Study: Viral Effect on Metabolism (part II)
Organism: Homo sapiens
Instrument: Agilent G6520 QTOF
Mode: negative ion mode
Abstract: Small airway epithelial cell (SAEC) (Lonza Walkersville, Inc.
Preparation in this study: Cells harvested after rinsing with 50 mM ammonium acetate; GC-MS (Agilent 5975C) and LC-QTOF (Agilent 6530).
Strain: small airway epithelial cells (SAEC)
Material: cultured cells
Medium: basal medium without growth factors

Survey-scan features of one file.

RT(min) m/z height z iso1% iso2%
13.80 591.336 2.0e3 - - -
13.80 501.259 1.1e3 - - -
13.82 538.957 3.2e3 - - -
13.82 637.345 1.4e3 - - -
13.82 513.283 1.3e3 - - -
13.82 307.019 1.2e3 - - -
13.84 430.973 2.6e3 - - -
13.84 472.253 1.7e3 - - -
13.85 230.995 1.6e3 - - -
13.87 419.245 1.1e3 - - -
13.89 607.383 3.3e3 - - -
13.90 663.352 1.5e3 - - -
13.90 263.102 1.3e3 - - -
13.90 457.287 1.1e3 - - -
13.92 188.939 3.4e3 - - -
13.92 260.881 2.0e3 - - -
13.92 262.075 1.6e3 - - -
13.92 485.250 1.2e3 - - -
13.92 474.272 1.2e3 - - -
13.94 624.407 1.3e3 - - -
13.94 415.271 1.1e3 - - -
13.94 501.266 1.1e3 - - -
13.95 180.991 1.8e3 - - -
13.95 244.907 1.3e3 - - -
13.95 477.326 1.2e3 - - -
13.95 445.276 1.2e3 - - -
13.95 140.941 1.1e3 - - -
13.97 297.106 2.6e3 - - -
13.97 313.080 2.6e3 - - -
13.97 347.210 1.8e3 - - -
13.97 609.348 1.6e3 - - -
13.97 326.852 1.4e3 - - -
13.97 592.329 1.3e3 - - -
13.97 319.090 1.2e3 - - -
13.97 114.926 1.1e3 - - -
13.97 423.274 1.1e3 - - -
13.99 488.283 2.2e3 - - -
13.99 414.253 1.9e3 - - -
13.99 330.980 1.4e3 - - -
13.99 335.062 1.3e3 - - -
13.99 257.112 1.3e3 - - -
13.99 621.352 1.1e3 - - -
13.99 248.048 1.1e3 - - -
14.00 174.059 2.6e3 - - -
14.00 236.862 2.4e3 - - -
14.00 530.296 1.2e3 - - -
14.00 409.280 1.1e3 - - -
14.02 232.923 1.9e3 - - -
14.02 533.257 1.4e3 - - -
14.02 462.282 1.3e3 - - -
14.04 205.053 1.8e3 - - -
14.04 180.993 1.3e3 - - -
14.04 210.916 1.3e3 - - -
14.05 514.300 3.1e3 - - -
14.05 274.103 2.0e3 - - -
14.05 291.101 2.0e3 - - -
14.05 583.346 1.7e3 - - -
14.07 365.230 2.2e3 - - -
14.07 380.976 1.8e3 - - -
14.07 271.079 1.6e3 - - -
14.07 192.069 1.5e3 - - -
14.07 619.329 1.3e3 - - -
14.07 516.286 1.2e3 - - -
14.07 557.322 1.1e3 - - -
14.09 476.333 2.9e3 - - -
14.09 488.961 2.2e3 - - -
14.09 72.970 1.3e3 - - -
14.09 222.889 1.3e3 - - -
14.09 477.322 1.3e3 - - -
14.09 755.456 1.3e3 - - -
14.09 176.981 1.1e3 - - -
14.12 220.065 2.0e3 - - -
14.14 445.278 1.3e3 - - -
14.14 244.904 1.2e3 - - -
14.15 448.268 1.9e3 - - -
14.15 609.354 1.8e3 - - -
14.15 608.383 1.6e3 - - -
14.15 277.055 1.2e3 - - -
14.15 491.276 1.2e3 - - -
14.17 325.019 2.0e3 - - -
14.17 472.248 1.8e3 - - -
14.17 263.102 1.3e3 - - -
14.17 665.333 1.2e3 - - -
14.19 463.286 2.3e3 - - -
14.19 253.070 1.7e3 - - -
14.19 462.276 1.4e3 - - -
14.19 430.247 1.1e3 - - -
14.20 289.116 2.0e3 - - -
14.20 276.854 1.1e3 - - -
14.20 502.253 1.1e3 - - -
14.22 61.989 2.2e3 - - -
14.22 417.269 2.1e3 - - -
14.24 275.106 2.0e3 - - -
14.24 511.267 1.6e3 - - -
14.24 497.275 1.4e3 - - -
14.24 342.825 1.2e3 - - -
14.25 450.308 1.7e3 - - -
14.25 419.258 1.3e3 - - -
14.25 501.267 1.1e3 - - -
14.27 460.306 1.9e3 - - -
14.27 230.998 1.3e3 - - -
14.27 222.891 1.3e3 - - -
14.27 511.275 1.3e3 - - -
14.27 130.994 1.2e3 - - -
14.29 274.055 1.8e3 - - -
14.29 334.144 1.6e3 - - -
14.29 375.179 1.4e3 - - -
14.29 531.283 1.1e3 - - -
14.30 435.286 3.0e3 - - -
14.30 463.279 2.0e3 - - -
14.30 263.105 1.3e3 - - -
14.30 415.277 1.1e3 - - -
14.32 194.940 1.5e3 - - -
14.32 477.326 1.1e3 - - -
14.34 263.039 2.2e3 - - -
14.34 196.995 2.2e3 - - -
14.34 471.267 1.5e3 - - -
14.35 449.289 3.7e3 - - -
14.35 202.054 3.1e3 1 22 -
14.35 499.280 1.2e3 - - -
14.37 235.181 1.5e3 - - -
14.37 472.256 1.4e3 - - -
14.37 210.914 1.4e3 - - -
14.37 474.272 1.4e3 - - -
14.37 397.152 1.1e3 - - -
14.39 582.369 2.7e3 - - -
14.39 365.229 1.9e3 - - -
14.39 345.090 1.3e3 - - -
14.40 517.283 1.7e3 - - -
14.42 432.265 2.2e3 - - -
14.42 446.257 1.3e3 - - -
14.42 530.302 1.1e3 - - -
14.44 271.023 1.9e3 - - -
14.44 271.079 1.4e3 - - -
14.44 409.277 1.1e3 - - -
14.44 244.907 1.1e3 - - -
14.45 471.262 1.7e3 - - -
14.45 318.146 1.2e3 - - -
14.45 485.258 1.1e3 - - -
14.49 391.249 1.8e3 - - -
14.49 230.993 1.4e3 - - -
14.49 337.231 1.1e3 - - -
14.50 516.289 1.4e3 - - -
14.50 406.248 1.1e3 - - -
14.52 533.260 1.3e3 - - -
14.54 232.924 2.6e3 - - -
14.54 274.052 1.7e3 - - -
14.54 474.273 1.3e3 - - -
14.54 253.214 1.3e3 - - -
14.54 404.232 1.3e3 - - -
14.54 444.244 1.3e3 - - -
14.55 599.377 2.2e3 - - -
14.55 513.286 1.5e3 - - -
14.55 529.281 1.2e3 - - -
14.55 271.083 1.1e3 - - -
14.57 325.020 1.9e3 - - -
14.57 497.276 1.2e3 - - -
14.57 540.314 1.1e3 - - -
14.59 281.249 1.2e3 - - -
14.60 280.984 1.4e3 - - -
14.60 425.955 1.1e3 - - -
14.62 372.021 1.7e3 - - -
14.64 403.970 3.2e3 - - -
14.64 330.980 1.8e3 - - -
14.64 347.030 1.4e3 - - -
14.64 388.988 1.2e3 - - -
14.64 749.010 1.1e3 - - -
14.64 419.945 1.1e3 - - -
14.65 383.985 1.6e3 - - -
14.65 144.049 1.5e3 - - -
14.65 717.061 1.3e3 - - -
14.65 697.076 1.3e3 - - -
14.65 410.049 1.2e3 - - -
14.67 679.103 2.4e3 - - -
14.67 238.083 2.3e3 - - -
14.67 713.052 1.5e3 - - -
14.67 174.057 1.4e3 - - -
14.67 304.055 1.1e3 - - -
14.67 538.958 1.1e3 - - -
14.69 982.171 2.9e3 1 34 18
14.69 127.051 2.6e3 - - -
14.69 310.073 2.3e3 - - -
14.69 691.069 1.9e3 1 36 -
14.69 99.057 1.1e3 - - -
14.70 1002.162 3.6e3 1 47 36
14.70 198.088 2.7e3 - - -
14.70 181.061 2.2e3 - - -
14.70 1024.143 1.3e3 1 55 49
14.70 171.080 1.2e3 - - -
14.70 1034.094 1.1e3 1 46 -
14.72 996.152 3.5e3 1 41 38
14.72 964.205 2.9e3 1 44 37
14.72 179.046 2.6e3 - - -
14.72 153.067 2.6e3 - - -
14.72 185.057 2.4e3 - - -
14.72 368.013 2.4e3 1 27 -
14.72 167.046 2.2e3 - - -
14.72 199.075 2.1e3 - - -
14.72 986.187 1.8e3 1 43 -
14.72 351.043 1.5e3 - - -
